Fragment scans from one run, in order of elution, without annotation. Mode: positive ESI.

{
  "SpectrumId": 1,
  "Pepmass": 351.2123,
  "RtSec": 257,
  "mz_values": [351.2130, 349.2007, 349.1603, 333.2643, 251.1205, 191.0551, 116.0695, 152.0611, 335.2935, 158.0592, 333.2454, 149.0631, 267.1497, 270.1356, 332.2627, 125.0904, 179.1158, 243.1406, 281.1431, 107.0723, 110.1066, 319.0348, 158.0879, 334.1497, 193.1269, 297.1525, 311.7383, 216.0439],
  "intensity_values": [100, 9, 6, 3, 3, 3, 3, 3, 3, 3, 3, 3, 3, 3, 3, 2, 2, 2, 2, 2, 2, 2, 2, 2, 2, 2, 2, 2]
}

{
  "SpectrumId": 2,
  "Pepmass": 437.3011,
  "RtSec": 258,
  "mz_values": [437.3011, 435.2735, 123.0553, 435.2408, 141.0665, 435.1998, 125.0931, 307.0971, 433.1959, 341.1676, 372.6985, 230.1284, 109.0706, 153.0926, 123.0792, 267.1600, 149.0602, 323.1842, 181.0736, 326.6934, 390.1494, 429.7443, 421.2238, 253.0868, 321.1727, 323.2620, 178.9976, 399.0712],
  "intensity_values": [100, 36, 34, 23, 17, 9, 7, 6, 6, 6, 6, 5, 5, 5, 5, 4, 4, 4, 4, 4, 4, 4, 4, 4, 4, 4, 4, 4]
}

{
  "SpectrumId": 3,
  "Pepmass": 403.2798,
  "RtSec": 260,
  "mz_values": [270.2437, 226.2173, 271.2471, 163.0781, 403.2836, 129.0149, 185.0788, 93.0688, 227.2229, 387.2420, 227.0721, 165.0854, 215.1250, 257.1072, 268.1299, 335.1843, 369.2257, 289.1339, 385.2179, 401.1970, 123.1174, 191.0309, 267.0612, 289.2292, 396.1785, 291.1453, 313.1953, 253.0393],
  "intensity_values": [100, 13, 13, 9, 8, 4, 4, 3, 3, 3, 3, 3, 3, 3, 3, 3, 2, 2, 2, 2, 2, 2, 2, 2, 2, 2, 2, 2]
}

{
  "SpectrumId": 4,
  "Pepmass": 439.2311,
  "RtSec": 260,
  "mz_values": [439.2305, 437.2993, 437.2176, 437.2500, 141.0652, 105.0349, 310.1182, 409.9730, 165.0908, 275.1324, 165.0477, 173.1146, 385.2814, 99.0426, 380.2724, 293.1031, 264.0748, 123.0642, 135.0819, 233.0688, 195.9402, 269.2111, 375.2290, 233.1534, 320.1086, 341.2594, 363.1818, 367.2394],
  "intensity_values": [100, 59, 24, 22, 17, 12, 10, 10, 9, 8, 8, 8, 8, 8, 8, 8, 7, 7, 7, 7, 7, 7, 7, 6, 6, 6, 6, 6]
}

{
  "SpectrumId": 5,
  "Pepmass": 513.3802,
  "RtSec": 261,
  "mz_values": [180.1020, 221.2032, 204.1749, 181.1024, 511.2557, 222.2079, 305.1837, 205.1599, 303.1615, 511.3033, 363.2299, 480.3029, 121.0859, 191.0814, 273.1878, 99.0838, 306.1909, 383.6760, 148.1155, 365.1621, 183.1420, 209.0421, 239.1538, 93.0650, 138.1281, 388.0777, 125.0956, 513.3870],
  "intensity_values": [100, 31, 22, 18, 16, 14, 14, 7, 7, 7, 6, 6, 5, 5, 5, 5, 5, 5, 5, 5, 4, 4, 4, 4, 4, 4, 4, 4]
}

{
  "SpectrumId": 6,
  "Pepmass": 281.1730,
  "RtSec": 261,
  "mz_values": [281.1743, 165.0859, 263.1649, 131.0876, 258.9209, 127.1172, 161.1350, 242.0841, 105.0316, 237.1865, 175.1096, 135.1174, 141.1088, 107.0889, 84.0788, 147.0767, 147.1181, 227.0839, 253.1446, 209.0465, 236.1317, 155.1068, 181.0716, 137.1340, 261.1832, 266.9243, 159.0348, 186.1309],
  "intensity_values": [100, 8, 8, 8, 7, 6, 6, 6, 5, 5, 5, 5, 4, 4, 4, 4, 4, 4, 4, 3, 3, 3, 3, 3, 3, 3, 3, 3]
}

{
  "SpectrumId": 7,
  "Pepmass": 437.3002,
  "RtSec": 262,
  "mz_values": [437.3027, 141.0660, 435.2745, 435.2083, 123.0535, 155.1107, 400.3443, 189.0982, 189.0087, 434.2591, 142.0739, 121.0635, 147.0783, 175.0963, 252.9290, 111.0474, 334.1905, 420.2318, 313.1341, 420.2695, 99.0455, 137.0944, 169.0340, 306.1363, 371.2303, 434.1762, 95.0842, 153.1125],
  "intensity_values": [100, 35, 27, 8, 4, 4, 3, 3, 3, 3, 3, 3, 3, 3, 3, 3, 3, 3, 3, 3, 2, 2, 2, 2, 2, 2, 2, 2]
}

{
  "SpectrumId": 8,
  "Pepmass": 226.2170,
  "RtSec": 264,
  "mz_values": [226.2150, 209.1528, 207.1349, 176.0764, 151.0573, 197.9734, 116.0480, 197.1951, 129.0692, 203.1052, 105.0330, 143.0010, 197.0505, 169.0834, 105.0712, 165.1309, 179.1013, 194.9604, 127.1137, 149.0567, 215.1229, 112.0820, 184.0684, 193.9543, 136.0633, 192.1445, 106.0382, 201.0767],
  "intensity_values": [100, 18, 13, 12, 10, 10, 9, 9, 9, 9, 9, 8, 8, 7, 7, 7, 7, 7, 7, 7, 7, 6, 6, 6, 6, 6, 6, 6]
}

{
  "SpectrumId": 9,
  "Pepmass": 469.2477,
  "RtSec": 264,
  "mz_values": [469.2440, 467.2572, 467.2192, 119.0828, 261.1146, 181.1166, 467.1414, 283.1550, 157.1040, 451.2361, 97.1055, 264.0887, 279.1387, 389.2211, 199.1546, 263.2040, 267.1154, 229.9413, 281.0779, 353.1315, 389.0719, 144.0937, 210.1987, 239.0884, 274.1391, 466.2097, 211.0929, 213.0660],
  "intensity_values": [100, 24, 15, 10, 9, 8, 8, 8, 8, 7, 7, 7, 6, 6, 6, 6, 6, 6, 6, 6, 6, 5, 5, 5, 5, 5, 5, 5]
}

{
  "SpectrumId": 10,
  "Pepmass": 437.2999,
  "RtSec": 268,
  "mz_values": [437.3024, 435.2729, 141.0676, 435.2222, 123.0538, 251.1216, 234.1328, 166.1614, 263.1144, 284.9315, 326.0901, 434.8094, 121.0297, 378.1665, 430.7093, 345.0471, 355.2377, 355.9907, 113.0591, 314.1668, 328.1374, 327.1913, 419.0222, 435.1271, 189.1161, 220.0695, 251.0828, 339.2282],
  "intensity_values": [100, 31, 24, 12, 5, 5, 4, 4, 4, 4, 4, 4, 3, 3, 3, 3, 3, 3, 3, 3, 3, 3, 3, 3, 3, 3, 3, 3]
}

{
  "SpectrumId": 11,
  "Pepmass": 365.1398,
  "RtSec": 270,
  "mz_values": [365.1364, 243.0991, 363.1770, 181.0585, 317.1757, 183.1768, 238.0472, 283.1729, 121.1103, 232.9520, 87.0449, 306.2256, 268.0933, 225.1469, 363.1217, 99.0773, 239.1070, 277.2180, 353.1104, 207.0972, 101.0973, 165.0821, 221.0543, 233.1115, 151.0773, 201.1019, 211.1296, 245.1383],
  "intensity_values": [100, 3, 2, 2, 2, 2, 2, 2, 2, 2, 2, 2, 2, 1, 1, 1, 1, 1, 1, 1, 1, 1, 1, 1, 1, 1, 1, 1]
}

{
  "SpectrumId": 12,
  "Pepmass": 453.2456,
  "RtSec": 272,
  "mz_values": [453.2469, 451.2322, 245.1386, 233.0816, 451.2778, 267.1206, 211.0954, 242.0997, 141.1056, 341.2122, 215.0207, 235.1301, 258.9682, 245.0850, 291.1126, 301.1379, 391.0480, 299.9153, 348.1578, 145.1011, 170.0209, 203.1640, 255.0230, 267.1586, 101.0587, 113.0627, 93.0692, 125.0923],
  "intensity_values": [100, 38, 20, 13, 12, 10, 9, 9, 8, 8, 7, 7, 7, 7, 7, 7, 7, 6, 6, 6, 6, 6, 6, 6, 6, 6, 6, 6]
}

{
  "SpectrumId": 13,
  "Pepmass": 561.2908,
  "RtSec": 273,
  "mz_values": [337.1068, 401.2147, 543.2775, 559.2898, 383.2062, 213.1091, 558.4156, 559.3166, 559.2508, 157.0862, 227.1307, 507.4492, 545.3394, 387.1978, 365.1378, 517.3671, 231.1249, 349.1862, 301.1062, 356.2152, 429.2324, 175.0945, 351.1845, 199.0954, 430.2772, 498.5069, 365.1941, 515.2994],
  "intensity_values": [100, 85, 59, 52, 47, 45, 44, 41, 40, 39, 34, 29, 29, 27, 27, 27, 26, 26, 26, 24, 24, 23, 23, 22, 21, 21, 21, 21]
}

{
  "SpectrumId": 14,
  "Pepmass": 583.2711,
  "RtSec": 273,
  "mz_values": [583.2708, 365.1376, 581.2850, 227.1345, 580.3162, 581.3649, 259.1107, 333.1709, 253.1528, 378.2231, 508.0554, 535.7640, 501.2328, 337.1063, 484.7029, 265.1415, 338.1121, 563.3203, 267.1607, 367.1864, 373.1870, 151.1382, 291.1892, 375.1477, 480.2477, 532.3458, 580.2468, 159.1057],
  "intensity_values": [100, 34, 23, 21, 17, 16, 14, 14, 13, 13, 13, 13, 12, 11, 11, 11, 11, 11, 11, 11, 11, 10, 10, 10, 10, 10, 10, 10]
}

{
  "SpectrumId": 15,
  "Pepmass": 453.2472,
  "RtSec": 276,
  "mz_values": [453.2462, 451.2656, 334.0930, 437.2476, 228.1302, 239.1298, 224.9950, 419.2346, 167.1065, 211.1029, 335.1914, 450.2566, 293.1318, 431.7439, 450.6913, 414.3054, 302.1015, 317.1487, 369.0373, 451.1868, 363.2236, 125.0606, 201.1146, 162.9534, 267.1495, 319.1901, 122.0702, 258.1350],
  "intensity_values": [100, 26, 7, 5, 5, 4, 4, 4, 4, 4, 4, 4, 4, 4, 4, 4, 4, 3, 3, 3, 3, 3, 3, 3, 3, 3, 3, 3]
}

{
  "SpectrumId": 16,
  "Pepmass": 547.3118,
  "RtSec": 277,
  "mz_values": [337.1040, 529.3071, 387.2054, 180.1011, 227.1290, 233.0772, 511.2846, 157.0849, 545.2512, 512.3003, 171.0973, 213.1129, 342.2053, 359.2067, 545.3352, 125.0999, 199.0951, 245.1377, 530.2941, 338.1159, 373.2232, 544.3317, 401.2131, 355.2046, 97.1019, 231.1189, 387.7016, 402.6526],
  "intensity_values": [100, 40, 38, 33, 30, 30, 29, 25, 25, 24, 23, 23, 22, 22, 20, 19, 19, 17, 17, 17, 16, 16, 16, 15, 14, 14, 14, 14]
}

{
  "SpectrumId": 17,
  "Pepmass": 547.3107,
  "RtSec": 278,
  "mz_values": [337.1074, 227.1297, 387.2322, 125.0987, 245.1414, 338.1077, 511.3015, 233.0802, 529.3083, 337.2049, 412.2916, 545.3368, 207.0654, 515.5615, 161.1294, 509.3009, 391.1631, 465.2558, 247.1195, 143.0652, 197.1189, 223.8495, 529.2670, 231.1192, 360.2044, 435.2442, 493.3258, 171.1026],
  "intensity_values": [100, 23, 23, 21, 16, 13, 13, 13, 12, 12, 11, 11, 10, 10, 9, 9, 9, 9, 9, 8, 8, 8, 8, 8, 7, 7, 7, 7]
}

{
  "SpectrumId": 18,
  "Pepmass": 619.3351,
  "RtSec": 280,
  "mz_values": [315.1692, 617.3281, 202.0840, 313.1543, 227.1309, 337.1093, 431.2271, 180.1070, 203.0783, 148.0766, 401.2200, 429.2428, 413.2184, 213.1063, 556.3162, 601.3083, 113.0581, 325.1493, 338.1129, 139.0772, 415.2274, 353.1721, 583.3192, 157.0871, 359.2426, 377.1442, 171.1018, 382.2292],
  "intensity_values": [100, 78, 61, 49, 31, 30, 30, 26, 24, 23, 21, 20, 20, 18, 18, 16, 16, 16, 15, 15, 15, 14, 14, 13, 13, 13, 13, 12]
}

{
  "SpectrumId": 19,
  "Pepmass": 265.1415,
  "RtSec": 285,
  "mz_values": [265.1425, 155.9963, 207.1807, 121.1003, 171.0093, 191.0717, 201.0420, 204.1106, 261.0698, 224.0477, 242.0997, 172.1251, 239.9690, 221.9076, 155.0412, 196.1320, 203.8116, 222.1290, 196.0282, 206.1557, 119.0886, 221.0907],
  "intensity_values": [100, 9, 8, 7, 7, 7, 7, 7, 6, 6, 6, 5, 5, 5, 4, 4, 4, 4, 4, 4, 4, 4]
}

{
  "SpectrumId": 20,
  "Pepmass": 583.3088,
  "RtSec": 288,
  "mz_values": [583.3051, 395.2070, 581.3104, 227.1272, 409.2164, 396.2047, 337.0943, 397.2281, 569.3030, 211.0978, 394.2057, 567.3163, 189.1177, 411.2272, 580.2695, 365.2016, 215.0752, 423.1854, 311.1734, 125.0979, 297.1574, 580.3275, 171.1004, 371.2220, 107.0515, 220.1553, 551.3068, 255.9156],
  "intensity_values": [100, 16, 9, 6, 5, 5, 5, 5, 4, 4, 4, 3, 3, 3, 3, 3, 3, 3, 3, 3, 3, 3, 2, 2, 2, 2, 2, 2]
}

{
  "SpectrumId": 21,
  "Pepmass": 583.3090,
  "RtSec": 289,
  "mz_values": [583.3063, 581.3370, 581.2971, 337.0969, 123.0465, 197.0850, 580.3126, 139.0742, 241.0753, 245.1100, 132.0569, 535.2397, 167.0645, 299.1837, 395.2080, 101.1259, 245.0903, 365.1215, 81.0730, 125.0968, 213.1089, 265.1772, 315.1288, 214.1156, 289.1013, 388.2441, 123.0820, 175.0394],
  "intensity_values": [100, 23, 21, 16, 15, 12, 11, 10, 9, 8, 8, 8, 8, 8, 7, 7, 7, 7, 7, 7, 7, 7, 7, 7, 7, 7, 7, 7]
}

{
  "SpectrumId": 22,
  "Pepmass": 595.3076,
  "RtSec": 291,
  "mz_values": [595.3093, 337.1045, 279.1579, 593.2841, 209.0767, 409.2343, 593.3354, 365.1319, 227.1275, 593.4126, 249.1483, 592.3251, 592.4084, 179.1132, 319.1956, 325.2023, 387.7747, 246.1393, 336.1879, 180.1062, 199.1436, 407.2047, 432.2866, 451.1998, 562.2990, 593.1802, 337.2219, 297.2269],
  "intensity_values": [100, 37, 23, 7, 6, 6, 5, 5, 5, 5, 4, 4, 4, 4, 4, 4, 3, 3, 3, 3, 3, 3, 3, 3, 3, 3, 3, 3]
}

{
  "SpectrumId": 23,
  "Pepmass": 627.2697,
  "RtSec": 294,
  "mz_values": [627.2758, 439.1667, 457.1725, 227.1269, 245.0689, 625.3164, 337.1044, 177.0890, 231.0533, 263.0770, 249.0609, 227.0583, 471.1906, 624.2752, 228.1347, 481.1707, 625.3622, 206.1621, 196.1267, 213.1098, 283.1567, 399.0930, 611.3639, 527.2775, 624.3379, 149.0611, 401.1470, 417.1704],
  "intensity_values": [100, 36, 26, 25, 22, 22, 19, 11, 10, 10, 10, 9, 9, 9, 8, 8, 8, 8, 8, 7, 7, 7, 7, 7, 7, 7, 7, 6]
}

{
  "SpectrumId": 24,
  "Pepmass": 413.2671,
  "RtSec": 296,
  "mz_values": [413.2699, 149.0596, 109.1035, 223.1461, 313.1510, 365.2046, 385.1068, 155.1048, 239.1213, 411.2377, 357.0930, 411.2843, 181.0853, 244.1422, 175.1487, 235.1364, 270.9773, 139.1136, 171.1087, 188.1234, 337.1147, 191.1054, 267.0012, 335.6721, 344.0479, 393.2508, 325.1945, 335.2190],
  "intensity_values": [100, 24, 14, 11, 11, 9, 9, 9, 9, 9, 9, 9, 8, 8, 8, 8, 8, 7, 7, 7, 7, 7, 7, 7, 7, 7, 7, 7]
}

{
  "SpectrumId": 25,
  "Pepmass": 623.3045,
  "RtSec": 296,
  "mz_values": [623.3049, 621.4163, 209.0798, 437.2136, 435.2042, 337.0981, 227.1270, 621.3395, 435.1687, 620.3718, 621.2888, 436.2096, 233.0685, 171.1024, 379.1650, 438.2195, 411.2229, 448.2669, 396.1808, 437.4881, 335.1794, 335.2202, 208.9835, 561.3050, 473.0382, 338.1111, 463.0769, 172.0595],
  "intensity_values": [100, 25, 10, 10, 8, 6, 6, 5, 4, 4, 4, 3, 3, 2, 2, 2, 2, 2, 2, 2, 2, 2, 2, 2, 2, 2, 2, 1]
}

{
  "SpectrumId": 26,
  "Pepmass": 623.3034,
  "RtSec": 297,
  "mz_values": [623.3044, 621.4194, 435.1982, 621.3118, 337.1124, 209.0800, 436.2074, 437.2162, 307.1914, 125.0960, 438.2240, 227.1213, 225.0412, 211.0901, 603.3190, 359.2226, 511.0378, 550.8306, 109.0672, 581.3400, 305.1159, 338.0912, 538.1508, 605.9973, 279.1175, 177.1316, 233.0805, 607.2975],
  "intensity_values": [100, 10, 7, 5, 5, 4, 4, 3, 3, 2, 2, 2, 2, 2, 1, 1, 1, 1, 1, 1, 1, 1, 1, 1, 1, 1, 1, 1]
}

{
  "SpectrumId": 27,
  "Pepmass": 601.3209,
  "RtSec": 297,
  "mz_values": [583.3138, 413.2182, 227.1267, 584.3164, 415.2307, 397.2321, 189.1131, 171.1016, 228.1328, 365.1329, 123.0772, 153.0898, 125.0984, 601.3156, 599.3018, 563.3102, 355.1776, 337.1025, 398.2229, 414.2247, 598.3397, 599.2714, 375.1180, 395.2144, 464.0469, 334.1132, 147.0855, 289.1435],
  "intensity_values": [100, 86, 64, 40, 36, 27, 26, 21, 19, 19, 15, 14, 14, 13, 12, 11, 11, 10, 10, 10, 10, 10, 10, 10, 10, 9, 9, 9]
}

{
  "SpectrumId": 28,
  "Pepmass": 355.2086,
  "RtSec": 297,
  "mz_values": [355.2128, 149.0573, 353.2658, 337.2556, 163.1111, 209.0820, 181.0859, 111.1210, 341.1564, 129.1196, 205.1625, 309.2199, 353.2326, 111.0801, 211.0930, 219.2090, 320.2447, 147.0374, 191.0655, 215.1833, 276.1943, 319.2669, 156.9733, 226.9606, 251.1265, 136.0798, 207.1013, 223.1219],
  "intensity_values": [100, 15, 14, 9, 9, 9, 8, 8, 8, 7, 7, 7, 7, 7, 7, 7, 7, 6, 6, 6, 6, 6, 6, 6, 6, 6, 6, 6]
}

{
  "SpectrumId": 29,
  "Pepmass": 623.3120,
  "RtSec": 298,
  "mz_values": [623.3088, 621.4191, 307.1947, 337.1066, 368.2596, 365.1408, 621.3327, 189.1094, 436.2200, 403.1980, 437.2091, 467.2075, 171.1141, 381.2226, 199.0982, 265.1048, 540.0063, 620.3994, 125.0977, 591.3944, 621.2789, 223.1010, 309.2029, 465.7252, 99.0429, 167.0697, 351.9635, 501.7154],
  "intensity_values": [100, 24, 19, 17, 9, 9, 9, 8, 8, 7, 7, 7, 7, 7, 6, 6, 6, 6, 6, 6, 6, 6, 6, 6, 6, 6, 6, 6]
}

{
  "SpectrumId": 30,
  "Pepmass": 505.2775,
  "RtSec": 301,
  "mz_values": [505.2762, 503.3554, 317.1714, 503.2991, 503.2592, 125.0962, 345.6511, 295.1874, 409.1067, 502.3765, 439.2584, 147.1211, 151.1122, 83.0822, 164.9297, 349.0945, 465.1002, 502.2980, 193.1123, 398.1660, 441.2129, 467.3356, 447.2430, 109.0573, 111.0673, 331.2783, 484.0877, 159.1276],
  "intensity_values": [100, 71, 27, 25, 17, 14, 12, 12, 11, 10, 10, 10, 10, 9, 9, 9, 9, 9, 9, 9, 9, 9, 9, 8, 8, 8, 8, 8]
}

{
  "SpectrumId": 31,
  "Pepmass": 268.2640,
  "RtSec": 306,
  "mz_values": [268.2646, 178.8807, 238.2572, 83.0852, 213.1145, 250.1926, 81.0691, 99.0343, 109.1070, 227.0628, 249.1682, 208.1233, 111.0440, 189.0950, 237.0811, 251.2035, 167.0994, 197.0199, 253.1760, 91.0531, 135.1190, 266.1862, 187.0677, 251.1267],
  "intensity_values": [100, 11, 11, 10, 9, 9, 8, 7, 7, 7, 7, 7, 6, 6, 6, 6, 6, 6, 6, 6, 5, 5, 5, 5]
}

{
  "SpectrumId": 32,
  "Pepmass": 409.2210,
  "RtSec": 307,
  "mz_values": [409.2207, 407.2436, 199.1540, 407.1903, 407.0158, 107.0860, 138.9847, 213.1480, 319.1836, 149.0946, 352.1286, 315.1085, 375.3141, 406.7429, 214.0391, 257.2172, 215.0272, 333.1657, 377.2663, 105.0305, 364.0375, 368.9885, 393.3703, 173.1162, 263.0751, 135.1160, 151.0737, 262.1567],
  "intensity_values": [100, 39, 16, 14, 11, 11, 11, 10, 9, 9, 9, 9, 9, 8, 8, 8, 8, 8, 8, 7, 7, 7, 7, 7, 7, 6, 6, 6]
}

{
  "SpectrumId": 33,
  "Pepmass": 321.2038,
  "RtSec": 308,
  "mz_values": [321.2012, 319.1930, 319.3070, 139.0781, 213.1709, 224.1417, 194.9977, 197.0146, 113.0668, 232.9923, 257.2608, 277.1805, 168.1446, 179.1081, 301.9892, 120.0524, 125.0833, 143.0683, 286.1855, 167.1061, 301.3019, 259.1379, 172.9507, 257.1857, 289.9072, 158.0878, 263.0771, 227.0548],
  "intensity_values": [100, 9, 6, 5, 4, 4, 4, 3, 3, 3, 3, 3, 3, 3, 3, 3, 3, 3, 3, 3, 3, 2, 2, 2, 2, 2, 2, 2]
}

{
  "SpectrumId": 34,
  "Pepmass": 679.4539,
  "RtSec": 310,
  "mz_values": [365.1342, 337.1015, 679.4591, 366.1428, 338.1084, 365.2269, 366.1043, 367.1963, 677.4252, 334.2016, 677.3243, 435.2380, 677.3621, 385.1534, 363.1987, 457.0461, 319.3107, 283.1604, 336.2051, 661.4177, 320.3153, 641.1308, 291.1703, 365.1911, 469.0580, 367.1398, 428.2254, 278.8054],
  "intensity_values": [100, 64, 55, 20, 14, 8, 6, 6, 6, 5, 5, 5, 4, 4, 4, 3, 3, 3, 3, 3, 3, 3, 3, 3, 3, 3, 3, 3]
}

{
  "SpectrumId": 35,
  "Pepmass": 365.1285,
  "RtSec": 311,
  "mz_values": [363.2121, 363.2502, 362.8812, 224.1725, 244.1352, 143.0828, 171.0324, 177.0199, 291.1331, 219.0162, 300.8903, 347.2451, 152.0349, 227.1118, 128.0590, 249.1443, 150.9935, 346.2326, 163.0764, 180.1024, 264.0643, 281.1414, 294.2132, 176.1521, 209.0264, 281.1965, 323.0732, 81.0691],
  "intensity_values": [100, 54, 45, 39, 32, 31, 31, 27, 27, 25, 24, 24, 23, 23, 22, 22, 21, 21, 21, 20, 20, 20, 20, 19, 19, 19, 19, 18]
}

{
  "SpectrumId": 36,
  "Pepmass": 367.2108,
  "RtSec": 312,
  "mz_values": [365.1364, 367.2098, 365.2329, 365.1990, 249.1466],
  "intensity_values": [100, 25, 14, 5, 5]
}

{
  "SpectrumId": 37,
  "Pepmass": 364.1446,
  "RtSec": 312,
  "mz_values": [243.0990, 250.1427, 154.9325, 341.1261, 275.1348, 341.0780, 201.1062, 314.1413, 241.8349, 99.0793, 329.2276, 137.0984, 327.1352, 199.1096, 161.8507, 313.0632, 324.6938, 362.2617, 219.0140, 235.0450, 346.2050, 79.0553, 221.1488, 267.1269, 290.0832, 124.0818, 151.0930, 155.1072],
  "intensity_values": [100, 94, 80, 78, 74, 74, 73, 73, 67, 65, 65, 63, 63, 61, 59, 57, 55, 55, 53, 51, 51, 49, 47, 45, 45, 43, 43, 43]
}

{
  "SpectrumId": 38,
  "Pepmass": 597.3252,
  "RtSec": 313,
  "mz_values": [597.3271, 595.3124, 595.3628, 595.2636, 311.1246, 594.3514, 408.2107, 189.1131, 142.9341, 390.1747, 407.2031, 594.8023, 168.1011, 246.1333, 142.0800, 223.1637, 351.2310, 283.1393, 313.1333, 397.1463, 284.1471, 295.1929, 326.8811, 481.3475, 117.0921, 175.1134, 185.1290, 195.1370],
  "intensity_values": [100, 38, 12, 12, 11, 8, 7, 6, 5, 4, 4, 4, 4, 4, 4, 4, 4, 4, 4, 4, 3, 3, 3, 3, 3, 3, 3, 3]
}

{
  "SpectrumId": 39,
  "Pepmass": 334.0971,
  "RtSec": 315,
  "mz_values": [149.0596, 334.0969, 150.0635, 105.0338, 215.0237, 197.0126, 179.0023],
  "intensity_values": [100, 29, 15, 12, 4, 4, 2]
}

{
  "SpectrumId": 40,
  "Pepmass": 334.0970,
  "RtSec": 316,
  "mz_values": [149.0600, 334.0974, 150.0632, 105.0335, 215.0230, 197.0125, 179.0015],
  "intensity_values": [100, 25, 14, 12, 4, 3, 2]
}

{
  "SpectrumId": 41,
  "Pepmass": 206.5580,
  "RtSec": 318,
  "mz_values": [105.0335, 165.1140, 197.0115, 204.0553, 179.0056, 195.1837, 195.0500, 124.0860, 166.0967, 106.0410, 180.0318, 194.1906, 195.1583, 195.0184, 131.0722, 77.0407, 83.0474, 137.0173, 160.9846, 195.9832, 148.0900],
  "intensity_values": [100, 31, 28, 14, 12, 10, 9, 7, 7, 7, 6, 6, 6, 6, 5, 4, 4, 4, 4, 4, 3]
}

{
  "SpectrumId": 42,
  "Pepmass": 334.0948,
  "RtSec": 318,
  "mz_values": [149.0601, 334.0966, 150.0625, 105.0335, 197.0116, 215.0244],
  "intensity_values": [100, 26, 14, 10, 2, 2]
}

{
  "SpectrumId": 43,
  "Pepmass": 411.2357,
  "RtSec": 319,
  "mz_values": [149.0602, 411.2386, 334.0935, 211.0913, 409.0918, 181.0282, 133.0581, 299.1491, 269.1320, 341.1901, 229.1196, 105.0347, 316.1312, 227.0617, 329.2384, 279.1622, 319.1635, 141.0917, 245.0988, 279.1046, 367.2562, 254.9316, 273.1018, 89.1072, 133.1001, 409.2151, 409.2508, 121.1011],
  "intensity_values": [100, 78, 14, 11, 9, 7, 7, 7, 6, 6, 6, 5, 5, 5, 5, 5, 5, 5, 5, 5, 5, 5, 5, 4, 4, 4, 4, 4]
}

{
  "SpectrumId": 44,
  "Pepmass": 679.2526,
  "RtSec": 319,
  "mz_values": [365.1358, 337.1054, 366.1408, 338.1098, 677.4393, 365.2284, 365.0897, 361.2344, 367.1453, 677.3398, 367.2284, 366.2330],
  "intensity_values": [100, 46, 24, 10, 5, 4, 4, 4, 3, 2, 2, 2]
}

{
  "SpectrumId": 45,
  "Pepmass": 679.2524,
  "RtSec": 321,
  "mz_values": [365.1354, 337.1044, 366.1417, 338.1101, 363.1775, 367.2455, 677.4473, 365.1845, 365.2318, 677.3521, 339.1123],
  "intensity_values": [100, 52, 19, 9, 4, 3, 3, 2, 2, 2, 2]
}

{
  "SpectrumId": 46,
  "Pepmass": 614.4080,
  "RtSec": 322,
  "mz_values": [282.2789, 300.2910, 283.2835, 301.2948, 252.2669, 337.1016, 264.2695, 227.1360, 612.3249, 415.2484, 339.2535, 611.3419, 265.2729, 211.2119, 425.2600, 291.1511, 593.4409, 369.2365, 437.6901, 481.7650, 127.0392, 263.0792, 396.2859, 211.0967, 611.2975],
  "intensity_values": [100, 72, 16, 16, 11, 8, 7, 4, 4, 4, 3, 3, 3, 3, 2, 2, 2, 2, 2, 2, 2, 2, 2, 2, 2]
}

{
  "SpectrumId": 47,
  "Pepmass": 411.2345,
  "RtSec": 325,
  "mz_values": [411.2398, 83.0843, 362.9847, 185.1288, 123.1156, 130.0871, 282.0491, 339.2532, 409.3364, 293.0713, 85.0622, 237.0613, 368.2167, 119.0855, 161.1000, 221.1035, 271.1537, 97.1034, 409.2890, 176.0437, 405.1809, 135.1191, 147.1071, 159.1156, 249.0636, 374.0726, 95.0837, 97.9971],
  "intensity_values": [100, 10, 9, 9, 8, 8, 8, 7, 7, 7, 6, 6, 6, 6, 6, 6, 6, 6, 6, 6, 5, 5, 5, 5, 5, 5, 5, 5]
}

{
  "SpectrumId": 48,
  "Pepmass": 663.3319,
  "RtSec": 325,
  "mz_values": [337.1055, 663.3340, 349.1992, 337.2333, 338.1124, 249.1119, 353.1012, 233.0765, 335.2213, 475.2246, 135.1184, 350.2019, 437.2079, 351.1885, 661.3636, 351.2165, 365.1377, 347.2150, 273.1058, 302.2936, 141.0585, 156.0690, 170.9450, 338.2365, 276.0349, 327.2521, 501.7582, 125.1328],
  "intensity_values": [100, 55, 16, 16, 11, 9, 9, 6, 5, 5, 4, 4, 4, 4, 4, 3, 3, 3, 3, 3, 3, 2, 2, 2, 2, 2, 2, 2]
}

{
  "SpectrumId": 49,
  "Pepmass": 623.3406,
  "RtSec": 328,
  "mz_values": [623.3439, 337.1031, 435.2332, 437.2127, 621.3239, 365.1375, 621.3703, 211.0952, 443.3522, 339.2529, 451.6857, 231.1077, 413.3350, 209.1140, 309.1928, 589.1196, 307.1982, 342.1704, 208.1728, 257.1091, 189.1137, 615.3105, 463.7796, 169.1314, 163.0739, 225.1182, 414.2434, 470.1542],
  "intensity_values": [100, 13, 11, 8, 7, 7, 7, 7, 7, 6, 5, 5, 4, 4, 4, 4, 4, 4, 4, 3, 3, 3, 3, 3, 3, 3, 3, 3]
}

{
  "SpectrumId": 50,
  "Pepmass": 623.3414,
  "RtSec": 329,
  "mz_values": [623.3416, 337.1051, 437.2131, 435.2367, 308.1841, 365.1367, 293.2159, 462.7232, 621.3285, 153.0941, 282.2807, 395.3344, 436.2383, 481.6797, 621.4143, 309.1762, 467.2360, 203.1158, 337.0733, 482.3494, 227.1279, 273.0260, 295.1551, 305.1591, 368.1651, 99.0808, 225.0795, 429.2408],
  "intensity_values": [100, 12, 11, 9, 8, 8, 7, 7, 6, 6, 5, 5, 5, 4, 4, 4, 4, 4, 4, 4, 4, 4, 4, 4, 4, 4, 4, 4]
}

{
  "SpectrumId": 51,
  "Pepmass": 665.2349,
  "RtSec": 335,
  "mz_values": [351.1198, 337.1052, 352.1213, 338.1098, 662.3135, 663.3628, 242.1269, 391.2615, 662.4099, 351.2508, 191.1061, 287.2107, 339.1142, 353.1240, 365.1430, 337.2524, 548.6592, 223.1058, 217.1235, 351.8120, 645.3591, 283.0215, 320.2365, 415.2359, 663.3004, 385.7589, 506.6880, 242.0732],
  "intensity_values": [100, 86, 25, 16, 6, 6, 5, 5, 4, 4, 4, 4, 4, 4, 4, 4, 3, 3, 3, 3, 3, 3, 3, 3, 3, 3, 3, 3]
}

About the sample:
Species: Homo sapiens
Mass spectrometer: maXis
Material: feces
Dataset: Danone fermentation study
Repository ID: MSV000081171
